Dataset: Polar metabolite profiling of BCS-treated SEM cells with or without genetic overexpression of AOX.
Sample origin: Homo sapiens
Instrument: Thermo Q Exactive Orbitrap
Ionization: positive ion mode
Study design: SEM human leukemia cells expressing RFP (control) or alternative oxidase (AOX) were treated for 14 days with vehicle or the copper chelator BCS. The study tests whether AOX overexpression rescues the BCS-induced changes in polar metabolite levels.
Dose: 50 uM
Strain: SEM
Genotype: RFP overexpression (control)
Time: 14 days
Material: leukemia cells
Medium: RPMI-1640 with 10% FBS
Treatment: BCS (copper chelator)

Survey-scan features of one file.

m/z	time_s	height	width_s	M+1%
255.016	549	1.2e6	25	-
72.080	549	6.2e5	7	-
130.043	549	5.9e5	10	-
348.068	551	2.0e7	10	11
378.081	551	4.5e6	28	13
377.085	551	1.3e6	28	-
104.107	552	7.4e6	13	5
130.044	552	1.2e6	12	-
136.061	552	1.1e6	19	-
147.071	554	1.1e6	9	-
435.017	554	5.9e5	25	-
130.049	555	2.4e8	12	0
131.053	555	1.4e7	12	2
84.044	555	1.0e7	9	5
743.084	555	6.6e5	24	-
147.076	557	2.0e8	12	6
171.076	557	4.5e6	12	8
101.071	557	3.4e6	12	5
148.073	557	1.5e6	10	-
284.028	557	5.6e5	19	24
551.072	557	5.5e5	18	39
130.054	558	1.4e6	10	-
410.071	558	1.3e6	16	20
216.062	558	8.6e5	12	-
332.560	558	7.6e5	7	42
664.112	560	6.4e6	10	29
375.038	560	7.2e5	29	35
90.055	560	6.4e5	4	-
848.123	560	5.8e5	10	38
133.060	563	1.0e8	9	5
116.034	563	4.3e6	9	4
493.109	563	2.1e6	10	18
74.023	563	1.1e6	10	-
88.039	563	9.6e5	10	-
134.057	563	8.8e5	9	-
492.113	563	5.5e5	10	-
383.037	564	8.4e6	32	13
87.055	564	7.6e6	10	4
382.040	564	2.1e6	31	-
276.997	564	1.1e6	31	-
90.055	566	3.3e6	9	3
166.070	566	1.3e6	9	-
399.010	566	1.2e6	34	19
191.066	566	5.9e5	10	-
104.070	567	5.6e6	12	4
224.076	567	2.3e6	9	8
263.073	567	5.9e5	7	-
162.076	569	1.1e7	13	6
180.086	569	3.3e6	13	6
144.065	569	1.6e6	7	5
190.071	569	7.1e5	9	-
104.070	570	6.2e6	13	4
106.050	570	2.9e6	13	4
87.044	570	1.2e6	10	5
86.060	570	1.1e6	10	-
132.065	575	1.0e6	6	-
258.109	575	8.5e5	6	-
110.057	575	7.8e5	13	-
156.076	576	1.5e6	15	-
84.044	578	8.7e6	13	4
252.107	578	1.9e6	12	9
171.076	579	1.7e6	12	6
131.033	579	6.7e5	12	-
265.111	579	6.4e5	28	15
148.060	581	1.5e8	12	0
130.050	581	7.1e7	13	5
149.063	581	9.5e6	10	2
102.055	581	6.9e6	9	4
154.074	581	6.1e6	10	-
136.063	581	1.6e6	10	-
216.062	581	1.6e6	10	7
355.066	581	1.4e6	16	11
173.201	581	8.4e5	514	15
278.086	581	7.0e5	10	8
156.042	582	1.2e6	4	6
146.165	582	6.3e5	16	-
156.042	586	2.0e6	12	4
184.061	586	7.2e5	9	-
399.142	588	5.5e6	15	18
339.106	588	5.3e6	10	8
206.055	588	2.2e6	12	7
176.103	588	1.2e6	13	8
159.076	588	9.5e5	15	-
185.070	588	7.4e5	7	-
389.119	588	5.9e5	9	-
367.137	589	2.1e7	9	11
427.103	589	8.6e5	9	21
184.073	592	2.8e8	24	5
262.050	592	8.2e6	16	5
124.999	592	1.4e6	12	-
131.118	592	7.6e5	9	-
139.055	594	9.4e5	10	-
98.983	594	6.7e5	7	-
258.109	594	6.3e5	6	-
134.044	594	6.3e5	12	-
688.127	595	2.2e6	10	30
114.091	597	8.6e5	869	-
130.050	598	4.1e6	13	-
189.196	598	1.1e6	65	-
147.076	598	1.0e6	15	-
131.118	598	9.9e5	12	-
505.068	600	4.0e7	13	21
508.071	600	6.7e6	13	16
527.050	601	1.1e6	13	22
173.021	603	5.3e6	12	4
98.984	603	1.4e6	9	-
195.002	606	9.9e5	12	-
166.071	609	1.3e7	12	5
192.050	609	3.2e6	13	6
278.086	609	9.8e5	6	-
174.039	609	8.9e5	12	6
321.091	609	7.7e5	6	-
224.076	609	6.4e5	24	9
120.065	609	6.1e5	12	-
210.060	610	3.9e6	13	7
489.113	610	5.5e5	12	15
130.050	612	2.6e6	14	8
233.026	612	1.9e6	10	6
428.034	613	5.1e6	14	11
74.096	613	1.8e6	483	-
296.063	613	9.6e5	10	10
245.112	613	5.8e5	14	8
186.062	615	1.2e6	12	6
141.040	615	8.3e5	14	5
136.061	615	6.9e5	53	-
608.087	616	1.3e6	11	19
204.086	616	9.1e5	12	8
148.060	628	4.4e6	6	7
130.050	628	3.7e6	6	6
165.087	628	3.2e6	37	4
231.097	628	1.7e6	6	7
278.086	628	1.2e6	6	-
321.091	628	9.3e5	6	-
277.102	628	9.2e5	6	-
147.076	628	8.9e5	6	-
249.107	628	6.5e5	6	-
142.026	635	1.0e6	17	2
263.123	641	3.8e6	11	10
203.052	644	4.3e6	9	6
244.078	644	1.2e6	9	8
232.042	644	6.6e5	14	9
104.070	644	5.6e5	88	-
223.074	645	6.2e5	11	-
231.010	662	1.9e6	11	7
226.055	662	5.8e5	9	7
210.060	662	5.5e5	11	9
148.060	664	2.6e6	6	5
147.076	664	6.1e5	6	-
508.001	670	6.2e6	14	13
529.969	670	1.7e6	14	27
570.995	670	8.5e5	15	28
405.007	670	8.1e5	12	10
291.129	673	9.6e5	11	11
159.040	673	8.2e5	6	-
148.060	674	3.2e6	6	4
130.050	674	2.6e6	6	-
165.087	674	1.8e6	6	-
231.097	674	1.3e6	6	-
166.071	674	1.1e6	6	-
321.091	674	6.9e5	6	-
249.107	674	6.0e5	6	-
147.076	674	5.7e5	6	-
136.061	676	1.0e6	49	-
177.050	677	1.1e7	11	5
134.044	677	8.0e6	11	4
159.040	677	1.5e6	8	6
199.032	679	1.0e7	11	5
375.073	679	7.6e5	11	11
215.006	680	7.1e5	11	4
305.096	690	1.3e6	9	11
327.078	690	1.2e6	11	12
180.086	690	9.1e5	12	-
277.102	690	5.8e5	9	11
162.076	699	8.1e5	72	7
242.641	699	6.0e5	15	23
180.086	706	1.0e6	61	7
428.081	719	5.6e5	15	16
306.092	754	6.0e6	11	12
328.073	754	4.6e6	11	10
263.086	754	1.3e6	11	10
633.155	754	1.0e6	8	23
344.047	754	8.8e5	9	-
133.097	755	1.5e6	17	7
116.070	755	8.2e5	17	5
130.086	824	7.4e5	19	6
147.112	824	5.9e5	19	7
155.127	825	2.9e6	17	-
137.103	825	1.5e6	17	-
322.075	828	2.0e6	11	11
344.057	828	1.2e6	9	11
146.165	851	1.1e6	73	-
175.118	853	3.0e7	20	7
185.127	856	1.6e7	20	-
184.123	856	7.7e5	20	-
146.165	890	8.5e5	17	-
171.149	934	8.9e5	33	-
171.149	959	8.7e5	28	-
171.149	996	8.2e5	20	-
171.149	1010	8.3e5	39	-
128.953	1061	2.3e6	8	-
